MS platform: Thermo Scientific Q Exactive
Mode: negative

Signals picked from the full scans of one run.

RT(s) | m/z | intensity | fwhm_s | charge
457 | 315.145 | 3.2e4 | 49 | -
457 | 288.066 | 3.1e4 | 13 | -
457 | 159.011 | 3.0e4 | 13 | -
457 | 104.007 | 2.9e4 | 63 | -
457 | 305.056 | 2.8e4 | 14 | -
457 | 71.014 | 1.6e5 | 20 | -
457 | 321.087 | 1.4e5 | 19 | 1
457 | 72.993 | 8.6e4 | 17 | -
457 | 307.075 | 5.4e4 | 14 | -
457 | 307.074 | 5.0e4 | 15 | -
457 | 279.035 | 3.9e4 | 10 | -
457 | 224.068 | 3.0e4 | 18 | -
458 | 304.061 | 8.3e4 | 17 | -
458 | 236.988 | 7.9e4 | 9 | -
458 | 140.963 | 3.2e5 | 5 | 1
458 | 305.905 | 8.2e4 | 12 | -
458 | 111.947 | 3.2e4 | 23 | -
459 | 135.021 | 1.1e5 | 16 | -
460 | 95.952 | 8.0e4 | 22 | -
460 | 125.950 | 3.8e4 | 21 | -
461 | 100.004 | 7.4e4 | 51 | -
461 | 133.064 | 2.0e5 | 7 | -
461 | 410.563 | 5.0e4 | 8 | -
462 | 179.038 | 1.9e5 | 69 | -
462 | 79.957 | 1.2e5 | 32 | -
462 | 432.043 | 8.4e4 | 21 | -
463 | 123.858 | 8.2e4 | 7 | -
463 | 83.050 | 2.9e4 | 7 | -
463 | 140.963 | 3.1e5 | 6 | -
464 | 133.063 | 1.5e5 | 4 | -
464 | 181.135 | 4.5e4 | 116 | -
464 | 105.046 | 2.7e4 | 133 | -
465 | 141.070 | 2.8e5 | 4 | -
465 | 132.965 | 1.3e5 | 13 | -
465 | 88.040 | 8.8e4 | 37 | -
465 | 123.946 | 7.4e4 | 4 | -
465 | 411.065 | 2.9e4 | 10 | -
466 | 305.903 | 3.2e4 | 13 | -
467 | 125.855 | 6.0e4 | 6 | -
467 | 83.001 | 4.5e4 | 6 | -
468 | 133.033 | 3.4e4 | 22 | -
469 | 271.228 | 3.0e4 | 175 | -
470 | 267.066 | 3.1e4 | 8 | -
470 | 140.963 | 2.7e5 | 10 | -
474 | 243.010 | 7.3e4 | 565 | -
475 | 430.390 | 3.2e4 | 109 | -
475 | 141.071 | 3.1e5 | 17 | -
475 | 160.061 | 2.1e5 | 14 | -
475 | 123.946 | 8.7e4 | 18 | -
475 | 125.945 | 6.9e4 | 26 | -
477 | 140.963 | 3.1e5 | 6 | 1
477 | 186.104 | 1.8e5 | 224 | -
477 | 142.051 | 3.8e4 | 65 | -
477 | 120.987 | 2.8e4 | 12 | -
478 | 133.064 | 4.0e4 | 26 | -
480 | 217.108 | 4.1e4 | 5 | -
480 | 228.932 | 3.6e4 | 59 | -
481 | 270.942 | 5.3e4 | 44 | -
481 | 394.135 | 4.1e4 | 7 | -
482 | 217.108 | 3.9e4 | 4 | -
483 | 162.960 | 4.1e4 | 41 | -
483 | 352.946 | 3.3e4 | 50 | -
484 | 140.963 | 2.4e5 | 6 | -
484 | 159.869 | 6.7e4 | 49 | -
484 | 179.038 | 1.6e5 | 7 | -
487 | 141.070 | 3.1e5 | 2 | -
488 | 204.971 | 1.4e5 | 43 | -
489 | 123.858 | 8.9e4 | 23 | -
489 | 125.855 | 6.7e4 | 23 | -
491 | 123.946 | 9.8e4 | 29 | -
491 | 242.176 | 8.8e4 | 131 | -
491 | 125.945 | 7.5e4 | 39 | -
491 | 83.049 | 5.6e4 | 58 | -
491 | 176.984 | 3.6e4 | 79 | -
491 | 286.974 | 6.7e4 | 62 | -
492 | 123.858 | 9.4e4 | 13 | -
492 | 125.854 | 7.5e4 | 24 | -
492 | 227.794 | 3.6e4 | 48 | -
492 | 84.022 | 3.0e4 | 194 | -
493 | 179.038 | 1.7e5 | 18 | -
493 | 83.001 | 5.6e4 | 33 | -
493 | 175.036 | 3.9e4 | 6 | -
495 | 228.799 | 4.0e4 | 52 | -
495 | 203.930 | 3.3e4 | 45 | -
496 | 156.998 | 5.5e4 | 4 | -
496 | 249.840 | 3.1e4 | 34 | -
497 | 206.058 | 6.5e4 | 5 | -
497 | 225.796 | 1.6e5 | 48 | -
497 | 403.556 | 1.4e5 | 5 | 2
497 | 413.124 | 8.7e4 | 5 | -
497 | 233.103 | 6.4e4 | 167 | -
497 | 217.108 | 4.6e4 | 52 | -
497 | 247.119 | 3.1e4 | 94 | -
498 | 221.800 | 3.0e5 | 45 | -
498 | 345.016 | 3.3e4 | 39 | -
498 | 387.026 | 3.1e4 | 56 | -
498 | 173.956 | 3.3e5 | 58 | -
498 | 304.115 | 7.8e4 | 10 | -
498 | 156.998 | 5.8e4 | 2 | -
498 | 253.086 | 3.1e4 | 6 | -
500 | 134.866 | 2.3e5 | 61 | -
500 | 382.550 | 1.5e5 | 7 | 2
500 | 231.087 | 8.3e4 | 168 | -
500 | 289.129 | 4.4e4 | 98 | -
500 | 219.562 | 3.4e4 | 6 | -
501 | 223.798 | 3.2e5 | 46 | -
501 | 245.845 | 8.8e4 | 45 | -
501 | 302.534 | 5.3e4 | 7 | -
501 | 235.974 | 2.9e4 | 65 | -
501 | 215.838 | 3.0e5 | 114 | -
501 | 217.836 | 1.3e5 | 114 | -
501 | 123.947 | 8.9e4 | 11 | -
501 | 236.879 | 8.2e4 | 59 | -
501 | 125.946 | 6.5e4 | 15 | -
501 | 172.961 | 3.4e4 | 39 | -
502 | 154.062 | 3.1e5 | 76 | -
502 | 226.801 | 1.2e5 | 49 | -
502 | 136.862 | 8.2e4 | 42 | -
502 | 178.815 | 4.1e4 | 42 | -
502 | 176.817 | 3.5e4 | 28 | -
504 | 98.956 | 2.2e5 | 7 | -
504 | 200.945 | 2.0e5 | 8 | -
504 | 122.033 | 1.8e5 | 153 | -
504 | 282.948 | 8.3e4 | 10 | -
504 | 97.960 | 4.4e4 | 7 | -
504 | 322.941 | 3.0e4 | 14 | -
504 | 83.049 | 5.0e4 | 16 | -
504 | 98.964 | 4.4e4 | 7 | -
504 | 260.873 | 4.4e4 | 5 | -
504 | 159.887 | 3.5e4 | 33 | -
504 | 238.891 | 3.3e4 | 4 | -
505 | 136.863 | 2.7e5 | 42 | -
505 | 180.924 | 2.1e5 | 29 | -
505 | 178.963 | 1.3e5 | 7 | -
505 | 182.922 | 7.7e4 | 26 | -
505 | 216.909 | 5.6e4 | 5 | -
505 | 271.998 | 5.4e4 | 53 | -
505 | 202.029 | 4.2e4 | 52 | -
505 | 276.931 | 3.5e4 | 18 | -
505 | 240.938 | 3.0e4 | 14 | -
506 | 224.803 | 2.7e5 | 50 | -
506 | 270.003 | 1.3e5 | 53 | -
506 | 247.843 | 9.5e4 | 40 | -
506 | 238.877 | 7.3e4 | 56 | -
506 | 118.942 | 6.2e4 | 7 | -
506 | 194.928 | 2.8e4 | 7 | -
507 | 156.912 | 4.5e4 | 23 | -
507 | 138.860 | 5.0e4 | 34 | -
508 | 105.955 | 1.3e5 | 49 | -
509 | 110.985 | 1.9e5 | 10 | -
509 | 103.957 | 2.6e5 | 56 | -
509 | 78.959 | 1.8e5 | 17 | -
509 | 151.026 | 5.3e4 | 49 | -
509 | 189.052 | 3.4e4 | 7 | -
510 | 310.935 | 3.7e4 | 51 | -
510 | 140.964 | 2.1e5 | 7 | -
510 | 140.965 | 1.0e5 | 4 | -
510 | 328.984 | 5.1e4 | 14 | -
510 | 182.920 | 3.5e4 | 27 | -
511 | 179.919 | 3.6e4 | 30 | -
511 | 184.919 | 3.2e4 | 27 | -
511 | 120.020 | 2.9e4 | 61 | -
512 | 283.029 | 3.1e4 | 46 | -
512 | 220.996 | 5.7e4 | 49 | -
514 | 92.025 | 5.0e4 | 76 | -
514 | 121.072 | 2.9e4 | 58 | -
514 | 428.059 | 2.9e4 | 9 | -
515 | 766.108 | 6.2e4 | 5 | -
516 | 383.052 | 2.6e5 | 6 | -
516 | 393.542 | 5.3e4 | 7 | -
517 | 219.562 | 5.1e4 | 5 | -
517 | 140.963 | 3.2e5 | 6 | -
517 | 83.001 | 4.6e4 | 13 | -
517 | 120.987 | 2.9e4 | 77 | -
518 | 628.056 | 5.3e4 | 7 | -
518 | 383.548 | 3.1e4 | 5 | -
518 | 174.016 | 1.4e5 | 7 | -
518 | 302.534 | 8.0e4 | 8 | 2
519 | 171.006 | 1.8e5 | 8 | -
519 | 314.946 | 5.2e4 | 51 | -
519 | 83.050 | 3.7e4 | 35 | -
520 | 123.947 | 5.7e4 | 8 | -
520 | 125.946 | 4.4e4 | 8 | -
521 | 141.070 | 3.1e5 | 4 | -
522 | 333.059 | 3.2e5 | 6 | 1
522 | 140.963 | 3.1e5 | 7 | 1
522 | 179.038 | 1.8e5 | 16 | 1
522 | 664.107 | 4.0e4 | 10 | -
522 | 684.084 | 3.4e4 | 9 | -
523 | 744.105 | 4.9e4 | 10 | -
523 | 217.072 | 5.0e4 | 13 | -
524 | 540.054 | 1.6e5 | 10 | 1
524 | 175.025 | 4.6e4 | 12 | -
524 | 83.001 | 3.0e4 | 8 | -
524 | 125.855 | 2.8e4 | 8 | -
526 | 203.056 | 7.0e4 | 50 | -
527 | 122.033 | 1.8e5 | 25 | -
527 | 337.001 | 2.9e4 | 12 | -
528 | 299.006 | 9.4e4 | 51 | -
528 | 229.012 | 3.4e4 | 8 | -
528 | 352.946 | 2.7e4 | 23 | -
529 | 141.071 | 3.0e5 | 6 | -
529 | 142.925 | 3.4e4 | 24 | -
530 | 218.006 | 1.5e5 | 55 | 1
530 | 132.982 | 4.2e4 | 54 | -
531 | 182.922 | 3.9e4 | 13 | -
531 | 156.945 | 3.7e4 | 17 | -
531 | 118.927 | 4.4e4 | 25 | -
532 | 187.905 | 4.6e4 | 21 | -
532 | 161.936 | 4.4e4 | 23 | -
532 | 97.931 | 3.5e4 | 25 | -
532 | 174.992 | 2.6e5 | 59 | -
532 | 159.939 | 1.8e5 | 19 | -
532 | 323.029 | 7.8e4 | 9 | -
532 | 100.926 | 7.2e4 | 22 | -
532 | 613.140 | 6.1e4 | 7 | -
532 | 144.916 | 5.8e4 | 42 | -
533 | 141.071 | 2.8e5 | 4 | -
534 | 256.996 | 4.3e4 | 51 | -
535 | 129.019 | 2.5e5 | 35 | -
536 | 140.964 | 2.5e5 | 8 | -
536 | 587.030 | 6.2e4 | 8 | -
536 | 568.058 | 6.2e4 | 9 | 1
536 | 111.009 | 6.0e4 | 9 | -
536 | 181.014 | 3.0e4 | 59 | -
536 | 123.858 | 3.0e4 | 18 | -
537 | 141.071 | 2.2e5 | 9 | -
537 | 123.946 | 2.8e4 | 40 | -
537 | 571.068 | 1.2e5 | 8 | 1
539 | 165.019 | 2.2e5 | 18 | 1
542 | 205.072 | 1.3e5 | 10 | -
542 | 173.045 | 1.3e5 | 168 | -
543 | 161.046 | 2.6e5 | 11 | -
543 | 175.061 | 1.2e5 | 62 | -
544 | 83.001 | 3.7e4 | 6 | -
544 | 115.004 | 1.4e5 | 15 | -
544 | 189.040 | 6.8e4 | 31 | -
544 | 297.107 | 3.9e4 | 8 | -
545 | 191.056 | 9.1e4 | 21 | -
546 | 131.035 | 2.3e5 | 11 | -
546 | 98.972 | 2.1e5 | 12 | -
546 | 141.070 | 2.0e5 | 16 | -
546 | 96.976 | 1.9e5 | 22 | -
546 | 304.061 | 6.0e4 | 6 | -
547 | 123.027 | 5.4e4 | 23 | -
547 | 156.997 | 4.8e4 | 19 | -
548 | 198.954 | 6.8e4 | 35 | -
548 | 280.957 | 4.4e4 | 36 | -
550 | 177.040 | 6.2e4 | 29 | -
551 | 175.025 | 1.1e5 | 18 | -
552 | 179.038 | 1.8e5 | 28 | -
552 | 159.894 | 4.9e4 | 14 | -
552 | 238.870 | 4.2e4 | 11 | -
552 | 156.895 | 3.9e4 | 16 | -
552 | 161.894 | 3.2e4 | 18 | -
553 | 188.957 | 4.2e4 | 6 | -
553 | 237.871 | 3.8e4 | 13 | -
553 | 235.046 | 2.8e4 | 9 | -
553 | 169.985 | 1.9e5 | 7 | -
553 | 162.893 | 6.3e4 | 16 | -
553 | 83.049 | 4.0e4 | 15 | -
554 | 240.871 | 5.5e4 | 14 | -
554 | 234.872 | 3.6e4 | 14 | -
554 | 160.893 | 4.7e4 | 15 | -
555 | 448.004 | 6.7e4 | 11 | -
556 | 252.988 | 6.2e4 | 5 | -
557 | 141.071 | 1.9e5 | 8 | -
558 | 505.979 | 1.7e5 | 5 | 1
558 | 156.999 | 8.1e4 | 68 | -
558 | 148.906 | 7.5e4 | 16 | -
558 | 164.021 | 3.3e4 | 17 | -
558 | 527.961 | 3.5e4 | 5 | -
560 | 97.931 | 3.6e4 | 12 | -
561 | 141.071 | 1.8e5 | 6 | -
561 | 338.066 | 6.7e4 | 6 | -
561 | 135.895 | 6.4e4 | 9 | -
561 | 100.926 | 5.9e4 | 10 | -
561 | 159.939 | 3.3e5 | 11 | 1
561 | 132.900 | 2.8e4 | 9 | -
562 | 118.927 | 9.4e4 | 12 | -
562 | 156.945 | 6.7e4 | 9 | -
562 | 282.958 | 4.6e4 | 4 | -
563 | 136.892 | 1.9e5 | 10 | -
563 | 114.934 | 1.8e5 | 10 | -
563 | 115.921 | 1.4e5 | 10 | -
563 | 97.000 | 1.3e5 | 2 | -
563 | 142.925 | 6.3e4 | 9 | -
563 | 195.906 | 2.2e5 | 7 | -
563 | 410.563 | 1.4e5 | 5 | 2
563 | 161.914 | 1.2e5 | 7 | -
563 | 236.953 | 1.2e5 | 9 | -
563 | 171.911 | 1.1e5 | 9 | -
563 | 192.911 | 9.1e4 | 8 | -
563 | 205.035 | 7.8e4 | 7 | -
563 | 432.558 | 2.7e4 | 4 | -
564 | 294.993 | 3.0e5 | 4 | -
564 | 216.854 | 1.9e5 | 4 | -
564 | 173.009 | 9.3e4 | 10 | -
564 | 194.030 | 8.0e4 | 7 | -
564 | 293.997 | 6.5e4 | 3 | -
564 | 174.934 | 5.7e4 | 13 | -
564 | 337.040 | 5.7e4 | 4 | -
564 | 298.931 | 5.4e4 | 9 | -
564 | 161.009 | 4.6e4 | 11 | -
564 | 280.910 | 4.0e4 | 58 | -
564 | 132.924 | 3.9e4 | 8 | -
564 | 217.854 | 3.8e4 | 5 | -
564 | 288.959 | 3.2e4 | 2 | -
564 | 116.888 | 4.4e4 | 9 | -
564 | 83.001 | 4.3e4 | 16 | -
564 | 272.883 | 3.0e4 | 5 | -
564 | 154.940 | 2.7e4 | 35 | -
565 | 140.964 | 1.9e5 | 5 | -
565 | 274.872 | 1.5e5 | 4 | -
565 | 217.016 | 5.5e4 | 5 | -
566 | 78.982 | 1.9e5 | 2 | -
566 | 163.025 | 2.9e4 | 25 | -
566 | 266.900 | 3.0e5 | 5 | 1
566 | 196.976 | 2.2e5 | 24 | -
566 | 269.910 | 1.1e5 | 5 | -
566 | 265.042 | 7.7e4 | 8 | -
566 | 210.992 | 5.1e4 | 16 | -
566 | 285.963 | 3.3e4 | 9 | -
567 | 284.911 | 2.7e5 | 5 | 1
567 | 141.070 | 1.7e5 | 4 | -
567 | 287.921 | 1.2e5 | 5 | -
567 | 282.953 | 7.8e4 | 8 | -
567 | 285.973 | 4.7e4 | 12 | -
567 | 259.022 | 4.2e4 | 10 | -
567 | 523.998 | 3.0e4 | 9 | -
567 | 159.965 | 2.4e5 | 6 | -
567 | 296.820 | 1.9e5 | 6 | 1
567 | 262.032 | 3.6e4 | 9 | -
567 | 121.072 | 3.0e4 | 48 | -
568 | 198.893 | 1.9e5 | 12 | -
568 | 282.962 | 9.8e4 | 11 | -
568 | 174.988 | 7.8e4 | 12 | -
568 | 264.942 | 5.0e4 | 6 | -
568 | 226.830 | 3.9e4 | 7 | -
568 | 138.980 | 3.8e4 | 18 | -
568 | 294.872 | 3.6e4 | 8 | -
568 | 312.172 | 3.4e4 | 8 | -
568 | 267.953 | 3.2e4 | 2 | -
569 | 194.900 | 3.0e5 | 12 | -
569 | 296.982 | 1.2e5 | 16 | -
569 | 219.012 | 3.7e4 | 5 | -
569 | 362.051 | 3.5e4 | 7 | -
569 | 180.900 | 2.9e4 | 5 | -
569 | 176.926 | 9.0e4 | 8 | -
569 | 179.884 | 8.0e4 | 10 | -
569 | 186.965 | 5.9e4 | 18 | -
569 | 152.986 | 4.9e4 | 39 | -
569 | 198.983 | 4.8e4 | 18 | -
569 | 176.890 | 3.5e4 | 10 | -
570 | 116.983 | 4.5e4 | 18 | -
570 | 500.972 | 3.6e4 | 6 | -
570 | 179.976 | 3.2e4 | 33 | -
570 | 140.977 | 1.4e5 | 22 | -
570 | 202.932 | 6.2e4 | 13 | -
570 | 195.951 | 3.4e4 | 11 | -
571 | 175.946 | 5.2e4 | 12 | -
571 | 191.105 | 3.1e4 | 4 | -
572 | 425.081 | 5.4e4 | 10 | -
572 | 496.863 | 4.7e4 | 11 | -
572 | 409.145 | 3.8e4 | 17 | -
572 | 220.943 | 3.1e4 | 20 | -
572 | 198.918 | 2.5e5 | 23 | -
572 | 196.951 | 1.5e5 | 14 | -
572 | 334.880 | 1.3e5 | 24 | -
572 | 488.877 | 1.2e5 | 12 | -
572 | 97.974 | 1.1e5 | 23 | -
572 | 294.927 | 6.0e4 | 13 | -
572 | 512.822 | 5.8e4 | 11 | -
572 | 586.854 | 4.1e4 | 11 | -
572 | 295.986 | 3.6e4 | 12 | -
573 | 254.959 | 8.7e4 | 36 | -
573 | 289.115 | 4.6e4 | 6 | -
573 | 644.907 | 4.6e4 | 12 | -
573 | 414.846 | 3.9e4 | 11 | -
573 | 630.818 | 3.8e4 | 23 | -
573 | 180.034 | 2.9e4 | 11 | -
573 | 80.963 | 2.4e5 | 21 | -
573 | 510.859 | 1.1e5 | 18 | -
573 | 156.999 | 8.3e4 | 26 | -
573 | 236.903 | 8.2e4 | 39 | -
573 | 398.886 | 6.5e4 | 10 | -
573 | 608.836 | 5.7e4 | 11 | -
573 | 610.799 | 5.2e4 | 9 | -
573 | 458.853 | 4.4e4 | 25 | -
573 | 232.902 | 3.8e4 | 18 | -
573 | 105.038 | 3.2e4 | 12 | -
573 | 122.966 | 2.9e4 | 11 | -
574 | 412.882 | 3.1e5 | 21 | -
574 | 184.001 | 5.9e4 | 13 | -
574 | 138.971 | 5.2e4 | 57 | -
574 | 80.917 | 3.5e4 | 46 | -
574 | 196.933 | 3.0e4 | 16 | -
574 | 195.033 | 9.3e4 | 11 | -
574 | 177.011 | 4.9e4 | 13 | -
574 | 139.980 | 3.9e4 | 20 | -
